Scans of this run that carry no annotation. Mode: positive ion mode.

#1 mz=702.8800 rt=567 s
                   mz    Relative intensity
-------------------------------------------
              153.060                    14
              158.965                    37
              200.948                    12
              226.951                   100
              227.955                    24
              228.952                    14
              294.942                    15
              336.927                    15
              360.882                    12
              362.322                    14
              362.347                    13
              362.921                    26
              363.928                    15
              420.276                    13
              429.267                    14
              430.917                    13
              454.266                    13
              477.829                    12
              491.388                    12
              524.868                    12
              603.473                    21
              667.837                    14

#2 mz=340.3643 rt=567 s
                   mz    Relative intensity
-------------------------------------------
              109.096                     9
              135.005                     9
              149.124                    11
              163.942                     7
              295.153                    10
              330.131                     6
              338.331                    11
              338.357                    13
              340.360                   100

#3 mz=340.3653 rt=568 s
                   mz    Relative intensity
-------------------------------------------
              135.005                   100
              158.956                    42
              204.149                    96

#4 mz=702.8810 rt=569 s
                   mz    Relative intensity
-------------------------------------------
              158.963                     8
              196.058                     7
              217.104                     7
              226.953                   100
              227.951                    10
              236.901                     8
              242.958                    10
              266.180                     7
              274.930                     9
              294.952                    12
              295.157                     8
              311.154                    11
              352.883                    10
              353.216                     8
              362.342                     9
              362.930                    36
              363.963                     7
              415.027                     9
              430.915                    10
              486.909                     8
              498.900                     8
              501.090                     9

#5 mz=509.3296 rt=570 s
                   mz    Relative intensity
-------------------------------------------
              129.989                    67
              140.959                    89
              197.085                   100
              217.902                    86
              225.061                    64
              237.867                    94
              242.946                    61
              249.186                    68
              277.937                    97
              308.006                    82
              310.119                    88
              311.294                    70
              351.225                    58
              352.169                    73
              359.153                    58
              371.151                    79
              380.127                    73
              420.224                    77
              433.223                    62
              436.356                    65
              469.324                    64
              507.413                    77

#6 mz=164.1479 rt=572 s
                   mz    Relative intensity
-------------------------------------------
               94.061                    13
              107.072                    18
              108.086                    13
              117.054                     3
              118.965                     4
              120.081                    38
              121.086                    10
              122.098                    10
              134.096                    54
              135.104                   100
              136.107                    44
              146.092                     9
              148.113                    19
              149.088                     6
              149.120                    25
              150.126                    10
              162.128                     9
              164.149                     9

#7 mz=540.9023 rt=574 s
                   mz    Relative intensity
-------------------------------------------
              135.006                    15
              158.963                    16
              184.899                    13
              200.952                   100
              202.990                     7
              223.085                    11
              226.944                    11
              232.019                    10
              270.967                    14
              272.992                     7
              275.233                     9
              289.166                     7
              405.180                    11
              407.214                     9
              474.187                     7
              499.384                     8
              514.493                    16
              520.582                    12
              536.269                     7
              538.312                    12
              538.596                    10
              539.264                    11

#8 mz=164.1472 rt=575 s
                   mz    Relative intensity
-------------------------------------------
               95.073                     8
              104.046                     8
              105.066                     4
              106.064                     8
              107.074                     8
              119.058                     8
              120.080                    15
              121.087                     8
              122.091                     8
              124.078                    10
              133.076                     7
              134.096                    47
              134.119                     8
              135.105                   100
              136.109                     7
              137.106                     6
              146.094                     9
              148.113                    20
              149.120                    20
              150.126                     8
              153.084                     5
              162.126                     7

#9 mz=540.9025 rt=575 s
                   mz    Relative intensity
-------------------------------------------
              129.984                    11
              135.003                    15
              140.959                     8
              158.972                    12
              200.954                   100
              201.962                     8
              202.987                    12
              226.955                    20
              243.749                    16
              243.939                    15
              264.264                    12
              265.974                    14
              274.118                    14
              292.911                    17
              312.175                    11
              319.888                    11
              321.092                    18
              336.924                    12
              337.856                    13
              489.784                    11
              501.030                    11
              539.296                    13

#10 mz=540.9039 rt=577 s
                   mz    Relative intensity
-------------------------------------------
              123.041                    13
              129.991                    15
              135.006                    12
              158.965                    23
              163.070                    10
              180.108                    20
              200.955                   100
              201.962                    12
              226.957                    12
              259.084                    12
              270.980                    11
              281.058                    11
              281.088                    15
              328.888                    13
              362.851                    10
              379.289                    11
              425.162                    11
              439.266                    11
              481.259                    10
              497.424                    12
              507.264                    12
              520.900                    14

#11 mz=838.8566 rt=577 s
                   mz    Relative intensity
-------------------------------------------
              200.956                    14
              226.952                    75
              284.911                    11
              294.938                    16
              328.885                    10
              352.897                    11
              362.928                    25
              364.939                     9
              430.912                   100
              431.902                    11
              438.912                    14
              450.271                    11
              498.890                    35
              566.880                    13
              568.825                    10
              589.422                     9
              634.867                    13
              706.417                    15
              716.780                    10
              748.805                    13
              760.757                    12
              770.863                    12

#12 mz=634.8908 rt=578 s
                   mz    Relative intensity
-------------------------------------------
              158.965                    18
              159.974                     8
              207.113                     8
              226.952                   100
              243.933                     6
              265.148                     9
              289.302                     8
              296.937                     6
              362.920                    18
              365.164                     6
              365.925                     7
              368.128                     8
              380.150                     7
              385.066                     6
              407.210                     6
              408.870                     7
              430.927                     7
              448.280                     7
              513.361                     6
              527.512                     6
              563.408                     6
              574.835                    10

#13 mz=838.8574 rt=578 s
                   mz    Relative intensity
-------------------------------------------
              158.964                    21
              200.953                    19
              216.913                    16
              226.953                   100
              270.977                    20
              294.924                    17
              294.949                    44
              295.163                    24
              336.942                    16
              362.924                    42
              413.171                    16
              430.916                    43
              490.855                    16
              498.891                    20
              499.255                    19
              566.880                    19
              634.872                    17
              699.816                    15
              702.904                    15
              772.030                    23
              819.320                    16
              836.073                    16

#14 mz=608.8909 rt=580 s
                   mz    Relative intensity
-------------------------------------------
              135.003                     8
              137.057                     8
              158.962                    13
              184.891                     7
              200.954                   100
              226.953                    13
              268.938                     7
              336.923                     7
              337.860                     6
              345.205                     8
              352.251                     7
              371.174                     7
              372.149                     6
              385.156                     9
              396.202                     7
              405.962                     8
              406.215                     7
              452.944                     9
              524.477                     7
              605.338                     8
              606.494                     6
              606.920                    10

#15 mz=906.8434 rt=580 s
                   mz    Relative intensity
-------------------------------------------
              158.956                    13
              216.919                    14
              226.952                    56
              294.162                    17
              294.948                    31
              352.897                    14
              362.929                    78
              372.076                    15
              392.309                    20
              430.915                   100
              431.918                    15
              432.920                    15
              437.875                    14
              498.897                    21
              498.951                    13
              499.909                    13
              500.826                    14
              566.892                    26
              634.880                    14
              685.819                    15
              837.765                    18
              839.500                    16

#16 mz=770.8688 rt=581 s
                   mz    Relative intensity
-------------------------------------------
              138.138                     8
              158.964                    20
              226.038                    11
              226.952                   100
              265.965                     8
              280.884                     9
              294.941                    19
              336.930                     8
              362.929                    56
              362.988                     9
              412.185                    10
              415.266                     9
              426.205                     8
              430.918                    10
              431.914                     9
              433.915                     9
              446.908                    14
              469.945                     9
              489.437                     8
              498.908                     9
              517.268                    10
              667.571                     8

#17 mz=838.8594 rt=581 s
                   mz    Relative intensity
-------------------------------------------
               90.977                    15
              158.963                    15
              181.125                    15
              226.953                    75
              311.954                    13
              362.930                    82
              363.930                    20
              422.896                    16
              430.912                   100
              431.920                    26
              447.547                    13
              447.914                    14
              495.849                    13
              498.897                    20
              500.870                    14
              510.322                    13
              566.907                    14
              595.837                    14
              631.577                    16
              634.882                    16
              657.842                    17
              701.396                    18

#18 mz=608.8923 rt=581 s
                   mz    Relative intensity
-------------------------------------------
              132.985                    12
              137.059                    12
              152.072                    10
              158.961                    10
              159.961                    15
              200.952                   100
              201.948                    11
              226.947                    34
              242.928                    13
              249.161                     9
              252.875                     9
              255.006                    11
              265.972                    11
              268.868                    12
              279.129                    15
              293.170                    14
              311.930                    10
              336.925                    34
              385.887                    12
              567.326                    10
              576.397                    10
              606.518                    13

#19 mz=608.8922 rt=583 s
                   mz    Relative intensity
-------------------------------------------
              158.966                    44
              162.940                    16
              181.079                    15
              200.951                   100
              201.956                    14
              219.129                    14
              226.963                    19
              244.932                    12
              266.976                    14
              270.974                    14
              280.894                    13
              336.931                    28
              339.156                    13
              355.088                    15
              394.306                    15
              447.880                    13
              524.276                    16
              557.500                    16
              577.396                    14
              606.435                    16
              606.533                    17
              607.381                    13

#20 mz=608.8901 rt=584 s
                   mz    Relative intensity
-------------------------------------------
              123.116                    16
              129.989                    18
              134.073                    13
              172.114                    15
              200.953                   100
              200.990                    18
              203.254                    12
              225.108                    12
              226.953                    15
              249.161                    10
              265.959                    12
              270.973                    29
              290.942                    15
              310.834                    11
              315.083                    11
              336.928                    38
              362.927                    13
              407.274                    11
              422.331                    12
              526.292                    12
              605.379                    14
              606.381                    17

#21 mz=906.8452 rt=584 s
                   mz    Relative intensity
-------------------------------------------
              218.917                    16
              226.953                    87
              259.930                    17
              294.933                    14
              315.175                    15
              362.926                    34
              429.870                    15
              430.917                   100
              437.891                    19
              449.283                    15
              467.179                    14
              479.894                    17
              483.550                    15
              498.148                    15
              498.906                    52
              499.895                    16
              500.900                    15
              566.907                    16
              577.314                    16
              727.368                    14
              761.773                    14
              894.863                    17

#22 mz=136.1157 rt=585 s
                   mz    Relative intensity
-------------------------------------------
               91.055                    12
               92.052                     7
               92.070                     6
               93.017                     5
               93.072                     8
               95.085                     5
              103.058                     6
              104.052                     6
              105.055                     4
              106.065                    29
              107.070                     5
              109.015                     5
              109.092                     5
              115.056                     7
              117.054                     6
              119.067                     6
              120.081                    62
              121.089                   100
              121.161                     4
              122.093                     9
              134.097                    21
              136.113                    43

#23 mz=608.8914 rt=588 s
                   mz    Relative intensity
-------------------------------------------
              117.090                     7
              129.991                     7
              139.035                    10
              158.962                    15
              200.952                   100
              201.951                     8
              226.949                    15
              243.936                     7
              267.952                     8
              268.933                     9
              270.976                    12
              320.861                    16
              336.263                     7
              336.927                    17
              377.129                     8
              378.921                    12
              445.411                     8
              475.276                     7
              590.380                    11
              605.392                     9
              606.391                     7
              606.431                     7

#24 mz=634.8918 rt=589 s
                   mz    Relative intensity
-------------------------------------------
               90.978                     7
              158.966                    12
              160.964                     9
              197.977                     6
              200.961                     7
              204.114                     8
              206.129                     6
              226.952                   100
              230.928                     6
              243.945                     8
              249.154                     7
              264.121                     6
              294.938                    22
              295.854                     7
              299.001                     6
              331.223                     8
              343.118                     7
              430.975                     6
              434.884                     6
              498.912                     7
              575.512                     7
              614.808                     8

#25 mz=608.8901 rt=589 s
                   mz    Relative intensity
-------------------------------------------
              130.993                    14
              158.966                    13
              200.953                   100
              226.948                    21
              241.298                    15
              265.963                    20
              268.943                    15
              270.977                    14
              280.877                    17
              336.928                    96
              337.929                    14
              338.935                    13
              379.908                    13
              404.916                    62
              407.864                    14
              487.456                    17
              514.789                    14
              535.406                    17
              576.305                    14
              592.537                    15
              606.402                    15
              607.370                    16

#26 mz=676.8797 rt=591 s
                   mz    Relative intensity
-------------------------------------------
              129.988                    10
              135.003                    13
              200.953                   100
              205.045                    11
              219.052                     9
              226.951                    30
              265.964                    15
              268.936                     9
              268.977                    12
              270.978                    12
              285.109                    11
              316.130                    11
              320.957                    10
              323.160                     9
              336.932                    26
              337.918                    10
              338.961                    15
              378.897                    10
              381.303                     9
              404.915                    27
              446.924                     9
              673.502                    10

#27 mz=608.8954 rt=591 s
                   mz    Relative intensity
-------------------------------------------
              129.986                     9
              132.985                     8
              135.003                     7
              158.961                     7
              167.032                     8
              200.953                   100
              204.034                    11
              218.967                    10
              226.950                    29
              227.152                     7
              235.139                     7
              243.945                     9
              252.875                     9
              267.968                     8
              270.975                    13
              274.065                     8
              336.926                    23
              383.143                     9
              390.883                     7
              434.810                     9
              441.308                     8
              606.268                    11

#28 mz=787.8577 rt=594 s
                   mz    Relative intensity
-------------------------------------------
              174.953                    13
              226.953                   100
              243.944                    14
              270.980                    19
              310.927                    15
              336.920                    25
              362.924                    38
              363.916                    13
              378.915                    17
              379.923                    20
              399.225                    12
              404.911                    14
              430.913                    15
              446.901                    24
              448.941                    12
              464.910                    16
              501.444                    15
              561.339                    14
              624.891                    17
              650.795                    13
              657.779                    13
              689.523                    14

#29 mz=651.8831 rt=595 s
                   mz    Relative intensity
-------------------------------------------
               91.976                    13
              107.966                    29
              174.939                    18
              182.090                    13
              200.949                    25
              226.950                   100
              242.929                    29
              243.938                    25
              310.938                    17
              311.927                    13
              315.192                    13
              353.918                    13
              362.929                    16
              411.922                    15
              472.913                    19
              507.273                    18
              522.823                    15
              581.361                    18
              584.456                    13
              601.812                    16
              617.432                    13
              641.835                    13

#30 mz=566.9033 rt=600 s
                   mz    Relative intensity
-------------------------------------------
              156.932                     6
              158.965                    52
              162.942                     6
              200.956                     6
              226.912                     5
              226.951                   100
              227.119                     5
              227.954                     8
              228.951                     6
              230.926                     6
              237.115                     6
              282.286                     5
              294.941                     6
              299.314                    13
              299.907                     5
              321.238                     6
              324.837                     6
              327.327                     5
              359.873                     6
              397.212                     6
              451.817                     7
              533.369                     5

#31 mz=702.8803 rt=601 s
                   mz    Relative intensity
-------------------------------------------
              158.967                    11
              163.026                     7
              211.058                     6
              217.150                     5
              226.951                   100
              228.954                     6
              265.975                     5
              294.936                    18
              306.895                     5
              349.216                     4
              362.928                    16
              363.934                     5
              371.250                     5
              429.106                     6
              432.924                     5
              485.836                     5
              498.916                     6
              502.885                     4
              663.837                     5
              683.761                     6
              699.509                     5
              700.445                     8

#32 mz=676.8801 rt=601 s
                   mz    Relative intensity
-------------------------------------------
              129.988                    12
              140.074                    12
              158.963                    22
              200.953                   100
              207.064                    11
              226.953                    27
              265.957                    20
              266.965                    12
              268.952                    12
              270.978                    20
              320.865                    12
              336.925                    31
              336.971                    14
              389.216                    11
              402.265                    12
              404.921                    14
              421.918                    17
              446.904                    11
              464.340                    12
              519.855                    11
              538.353                    12
              572.827                    14

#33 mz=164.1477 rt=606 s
                   mz    Relative intensity
-------------------------------------------
               93.071                     7
               94.067                     7
              104.054                     6
              107.074                     8
              117.056                     7
              120.081                    27
              121.088                     8
              121.106                     5
              122.100                     7
              123.101                     6
              124.076                     9
              132.078                     8
              133.086                     5
              134.097                   100
              134.179                     2
              135.105                    76
              136.111                    13
              137.132                     4
              145.096                     7
              148.111                    18
              149.121                    30
              150.120                     5

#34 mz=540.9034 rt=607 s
                   mz    Relative intensity
-------------------------------------------
              129.990                     9
              158.966                    13
              200.953                   100
              226.952                    18
              230.931                    12
              243.934                     9
              251.138                     9
              252.882                     9
              253.135                     8
              255.117                    10
              268.934                    10
              270.976                     9
              298.920                     9
              310.931                    15
              319.227                     8
              320.861                    10
              351.210                     9
              428.288                    10
              465.242                     9
              469.325                     8
              539.242                     8
              539.358                     9

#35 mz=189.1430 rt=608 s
                   mz    Relative intensity
-------------------------------------------
              102.951                    15
              119.078                    17
              121.089                    18
              122.971                    17
              128.972                    17
              134.097                   100
              135.096                    17
              146.100                    18
              148.105                    13
              149.120                    20
              150.120                    17
              159.089                    11
              160.103                    17
              172.107                     8
              173.085                    17
              173.127                    14
              174.915                     6
              189.141                    39

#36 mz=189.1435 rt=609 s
                   mz    Relative intensity
-------------------------------------------
              108.899                    11
              119.080                    20
              120.079                    16
              134.098                   100
              135.102                    21
              145.122                    12
              149.122                    73
              150.124                    13
              156.079                     5
              160.100                    19
              161.101                     7
              172.117                    15
              173.108                    13
              174.122                    10

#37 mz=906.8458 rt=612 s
                   mz    Relative intensity
-------------------------------------------
              132.983                    11
              158.965                    13
              200.951                    10
              226.953                    56
              238.115                    11
              243.949                     9
              270.977                    10
              362.925                    54
              363.939                    17
              364.882                     9
              430.915                   100
              431.915                     8
              447.889                     8
              489.890                    10
              495.846                    14
              498.906                    21
              500.925                     9
              544.147                    10
              566.897                    15
              587.863                     9
              631.247                     9
              655.675                    10

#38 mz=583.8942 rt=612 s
                   mz    Relative intensity
-------------------------------------------
              107.966                    18
              134.999                    38
              140.964                    15
              158.968                    49
              174.956                    20
              175.033                    17
              175.953                    16
              200.955                    15
              226.952                   100
              227.954                    16
              242.958                    17
              243.943                    20
              244.973                    17
              313.175                    16
              336.932                    15
              378.909                    17
              381.292                    15
              398.912                    17
              471.362                    18
              506.310                    17
              518.827                    19
              554.366                    16

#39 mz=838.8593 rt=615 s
                   mz    Relative intensity
-------------------------------------------
              158.962                    28
              200.957                    15
              221.116                    14
              226.953                    77
              231.177                    15
              244.932                    15
              294.937                    33
              313.211                    16
              362.925                    68
              363.933                    41
              430.913                   100
              446.896                    14
              475.328                    15
              488.913                    16
              498.906                    28
              499.341                    20
              502.958                    15
              566.907                    18
              582.885                    15
              701.160                    21
              713.960                    18
              781.738                    16

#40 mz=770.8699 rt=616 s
                   mz    Relative intensity
-------------------------------------------
              150.125                     6
              158.964                     7
              226.952                   100
              227.958                    11
              232.086                     6
              242.924                     6
              243.940                     7
              265.962                     6
              270.984                     7
              294.940                    24
              295.944                    12
              362.927                    54
              430.920                    11
              432.946                     6
              456.846                     7
              495.842                     6
              531.405                     8
              546.858                     7
              547.849                     6
              573.316                     7
              592.850                     6
              767.598                     6

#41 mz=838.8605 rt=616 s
                   mz    Relative intensity
-------------------------------------------
              226.952                   100
              227.036                    16
              228.998                    14
              265.969                    17
              270.971                    14
              292.987                    14
              294.939                    20
              362.925                    42
              363.935                    22
              364.948                    13
              369.899                    13
              394.307                    12
              418.399                    11
              430.917                    80
              434.330                    13
              498.904                    14
              499.909                    11
              566.484                    12
              566.887                    18
              573.883                    11
              647.831                    15
              744.892                    12

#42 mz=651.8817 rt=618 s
                   mz    Relative intensity
-------------------------------------------
              158.965                    20
              200.951                    25
              226.952                   100
              227.957                    20
              228.956                    19
              233.909                    16
              235.132                    26
              242.930                    16
              243.940                    43
              262.875                    19
              301.212                    16
              310.928                    25
              311.926                    18
              312.831                    19
              331.189                    17
              349.184                    20
              362.926                    22
              378.921                    35
              515.903                    19
              557.811                    20
              615.369                    18
              650.351                    16

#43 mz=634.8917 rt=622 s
                   mz    Relative intensity
-------------------------------------------
              132.988                     5
              140.959                     5
              158.964                    27
              169.092                     5
              171.098                     5
              226.952                   100
              227.965                     9
              253.148                     5
              292.881                     5
              293.109                     5
              294.944                    16
              311.154                     5
              315.911                     5
              322.136                     5
              326.907                     5
              327.249                     5
              362.930                    14
              400.775                     5
              413.877                     5
              429.240                     5
              430.920                     6
              567.821                     6

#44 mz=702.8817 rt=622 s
                   mz    Relative intensity
-------------------------------------------
              158.970                     6
              158.977                     7
              211.120                     5
              226.951                   100
              227.960                    22
              228.963                     6
              259.912                     5
              291.881                     8
              294.939                    22
              362.830                     5
              362.929                    34
              363.944                     7
              366.066                     5
              415.190                     6
              421.903                     5
              430.854                     5
              430.916                     9
              497.120                     5
              566.906                     5
              569.330                     5
              570.860                     5
              669.497                     5

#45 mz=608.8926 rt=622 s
                   mz    Relative intensity
-------------------------------------------
              158.966                     9
              184.892                     8
              197.983                    10
              200.953                   100
              226.952                    29
              228.956                    11
              235.095                     9
              238.906                     9
              242.984                     9
              251.129                     9
              268.928                     8
              268.940                     8
              268.949                    15
              270.975                    10
              273.105                     9
              301.931                     9
              310.004                     8
              336.931                    18
              393.308                     9
              532.856                     8
              576.379                    11
              606.368                    12

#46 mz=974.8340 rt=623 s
                   mz    Relative intensity
-------------------------------------------
              135.003                    20
              158.967                    20
              226.952                    96
              294.949                    19
              362.932                    34
              364.937                    28
              430.914                   100
              498.895                    42
              566.821                    27
              566.888                    45
              567.891                    26
              595.116                    20
              634.892                    45
              648.897                    20
              700.878                    20
              702.850                    20
              703.876                    22
              745.877                    24
              767.875                    21
              769.779                    20
              782.414                    22
              887.091                    20

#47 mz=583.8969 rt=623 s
                   mz    Relative intensity
-------------------------------------------
              146.996                    17
              158.966                    41
              176.033                    19
              216.923                    21
              226.952                    73
              243.944                   100
              256.966                    15
              294.947                    21
              310.918                    37
              311.938                    25
              312.026                    14
              317.212                    16
              423.365                    15
              446.994                    20
              447.908                    15
              466.915                    18
              469.339                    14
              488.858                    17
              493.029                    17
              519.242                    15
              530.847                    17
              581.490                    15

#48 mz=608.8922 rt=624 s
                   mz    Relative intensity
-------------------------------------------
              137.055                    13
              200.955                   100
              201.957                    11
              226.955                    17
              228.950                    11
              242.931                    24
              249.149                    11
              265.962                    15
              268.962                    18
              270.984                    27
              333.958                    14
              336.926                    80
              338.022                    11
              338.966                    11
              404.917                    37
              406.925                    13
              406.960                    13
              408.965                    13
              428.021                    12
              539.470                    14
              543.410                    11
              566.868                    12

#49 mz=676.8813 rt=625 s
                   mz    Relative intensity
-------------------------------------------
              158.968                    16
              173.111                    13
              200.954                    52
              202.976                    24
              226.951                    18
              270.979                    28
              300.933                    18
              333.955                    18
              336.931                   100
              337.934                    14
              362.930                    21
              402.942                    13
              404.915                    61
              420.327                    13
              448.960                    13
              451.291                    17
              472.907                    19
              491.898                    15
              511.921                    13
              540.890                    22
              620.346                    14
              674.119                    13

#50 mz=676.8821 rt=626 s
                   mz    Relative intensity
-------------------------------------------
              106.951                    14
              158.961                    21
              200.953                    57
              225.018                    12
              226.103                    13
              226.952                    46
              266.092                    12
              268.941                    15
              311.016                    14
              314.910                    14
              330.905                    15
              333.946                    16
              336.926                   100
              366.907                    16
              375.936                    14
              378.940                    15
              404.913                    17
              447.905                    15
              472.913                    13
              609.408                    13
              621.326                    14
              653.825                    15

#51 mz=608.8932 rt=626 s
                   mz    Relative intensity
-------------------------------------------
              132.987                     9
              133.991                     8
              158.963                    12
              174.959                     8
              190.917                    10
              191.030                     8
              195.100                     7
              198.961                     9
              200.953                   100
              211.064                     9
              226.954                    43
              249.136                     7
              268.940                    13
              270.981                    30
              301.139                     9
              336.920                    13
              373.236                     9
              413.143                     9
              413.171                     8
              605.425                     8
              607.340                     7
              607.373                    14

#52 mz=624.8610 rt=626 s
                   mz    Relative intensity
-------------------------------------------
              158.957                    11
              197.980                    12
              200.950                    23
              201.956                    11
              216.923                    12
              218.919                    15
              226.952                   100
              233.145                    12
              263.139                    13
              268.956                    11
              283.277                    15
              285.926                    12
              294.946                    17
              315.175                    12
              318.161                    11
              353.922                    11
              354.900                    15
              361.196                    14
              418.972                    13
              421.792                    11
              524.873                    11
              565.384                    11

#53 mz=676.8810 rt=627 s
                   mz    Relative intensity
-------------------------------------------
              129.986                    20
              200.951                    31
              216.930                    17
              226.949                    58
              242.930                    19
              265.965                    26
              295.943                    18
              336.927                   100
              338.928                    22
              365.943                    18
              381.295                    17
              404.914                    55
              406.950                    32
              426.131                    20
              472.903                    44
              506.905                    19
              540.898                    35
              548.233                    17
              641.427                    19
              659.015                    21
              673.563                    25
              675.124                    18

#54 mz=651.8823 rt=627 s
                   mz    Relative intensity
-------------------------------------------
              158.962                    21
              226.954                   100
              242.930                    19
              243.943                    30
              282.975                    15
              294.941                    18
              311.935                    20
              362.928                    29
              378.932                    14
              379.914                    15
              420.884                    16
              430.915                    17
              446.886                    28
              447.893                    16
              498.841                    18
              498.912                    15
              511.918                    18
              518.101                    17
              530.917                    14
              607.257                    16
              649.449                    21
              649.526                    16

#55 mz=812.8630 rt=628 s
                   mz    Relative intensity
-------------------------------------------
              150.127                    19
              158.967                    16
              200.950                    22
              217.115                    14
              226.952                   100
              227.964                    20
              268.933                    17
              270.976                    24
              294.944                    17
              336.928                    31
              401.961                    15
              404.902                    31
              406.936                    16
              432.907                    13
              469.933                    16
              472.898                    16
              474.946                    30
              537.910                    14
              608.872                    20
              611.507                    17
              674.896                    18
              719.835                    16

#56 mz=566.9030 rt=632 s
                   mz    Relative intensity
-------------------------------------------
              158.964                    56
              159.964                     5
              173.085                     5
              184.891                     6
              226.952                   100
              227.952                    18
              228.958                     5
              294.939                     7
              298.923                     6
              347.186                     5
              361.216                     5
              363.121                     4
              369.061                     6
              386.184                     5
              392.242                     6
              395.109                     4
              429.136                     6
              433.293                     6
              449.242                     5
              522.332                     5
              527.261                     4
              564.604                     5

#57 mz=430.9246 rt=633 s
                   mz    Relative intensity
-------------------------------------------
               90.978                    13
              149.047                    10
              150.125                     6
              157.018                     4
              158.965                   100
              159.922                     4
              159.962                    10
              160.971                     9
              226.953                    34
              227.033                     9
              229.007                     9
              284.969                    10
              288.126                     8
              298.116                    12
              311.293                    13
              312.314                     6
              360.185                     9
              383.390                     6
              412.316                     6
              429.195                    11
              429.257                     5
              429.317                     8

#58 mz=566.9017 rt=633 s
                   mz    Relative intensity
-------------------------------------------
              151.034                     5
              158.963                    92
              226.953                   100
              227.955                    10
              228.960                     6
              230.960                     8
              231.057                     7
              282.014                     8
              299.010                     6
              361.217                     6
              362.917                     6
              366.901                     6
              370.984                     6
              396.120                     6
              434.306                     6
              434.368                     7
              434.885                     8
              438.184                     7
              467.160                     7
              496.836                     7
              502.888                     6
              530.879                     6

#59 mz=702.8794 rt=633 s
                   mz    Relative intensity
-------------------------------------------
              158.964                    30
              221.114                     7
              226.953                   100
              227.955                     6
              242.931                     7
              265.107                     6
              294.939                    26
              311.137                     7
              311.931                     7
              330.270                     6
              351.226                     7
              352.910                     8
              353.905                     7
              362.929                    39
              406.212                     6
              430.921                    18
              431.918                     7
              434.904                     7
              489.447                     8
              573.860                     8
              633.451                     6
              635.883                     7

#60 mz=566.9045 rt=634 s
                   mz    Relative intensity
-------------------------------------------
              158.964                    21
              159.969                     4
              226.953                   100
              227.954                    10
              229.110                     3
              247.907                     3
              294.937                     3
              297.007                     3
              336.899                     4
              362.931                     5
              371.121                     3
              391.215                     3
              399.219                     3
              419.365                     3
              423.250                     3
              430.899                     3
              439.301                     3
              508.401                     3
              529.499                     3
              532.163                     3
              533.344                     4
              565.298                     4

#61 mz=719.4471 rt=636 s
                   mz    Relative intensity
-------------------------------------------
              123.048                    19
              158.964                    36
              175.961                    15
              217.080                    19
              226.951                   100
              239.961                    17
              243.949                    23
              244.994                    16
              270.977                    20
              294.938                    42
              310.931                    31
              311.938                    22
              366.905                    15
              378.922                    34
              379.925                    15
              381.299                    18
              446.924                    18
              449.153                    18
              466.865                    15
              649.472                    18
              653.261                    16
              719.442                    42

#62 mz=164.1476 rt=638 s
                   mz    Relative intensity
-------------------------------------------
               92.049                     5
              103.054                     5
              105.066                     4
              106.064                     3
              109.092                     4
              116.970                     3
              117.067                     5
              118.066                     5
              119.056                     5
              120.080                    17
              121.088                    12
              132.080                     4
              134.097                    47
              135.104                   100
              136.106                    10
              137.041                     3
              146.097                     9
              147.100                     3
              148.112                    26
              149.119                    36
              150.122                     8
              164.144                    16

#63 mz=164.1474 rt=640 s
                   mz    Relative intensity
-------------------------------------------
               91.057                     5
               92.049                     6
               93.075                     5
              106.067                    14
              107.075                     8
              119.072                     6
              120.081                     6
              121.086                     6
              132.080                     4
              133.093                     5
              134.098                    46
              135.105                   100
              136.108                     8
              137.109                     5
              144.088                     4
              146.094                     6
              147.089                     6
              147.105                     6
              148.113                    16
              149.121                    16
              150.121                     5
              152.104                     6

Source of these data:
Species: Acropora yongei
Acquired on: maXis
Study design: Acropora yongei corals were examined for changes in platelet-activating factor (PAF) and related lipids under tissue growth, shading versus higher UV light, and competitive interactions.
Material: coral tissue extract
Extract: 70% methanol
Method: C18 UPLC, positive ESI, maXis Q-TOF
Data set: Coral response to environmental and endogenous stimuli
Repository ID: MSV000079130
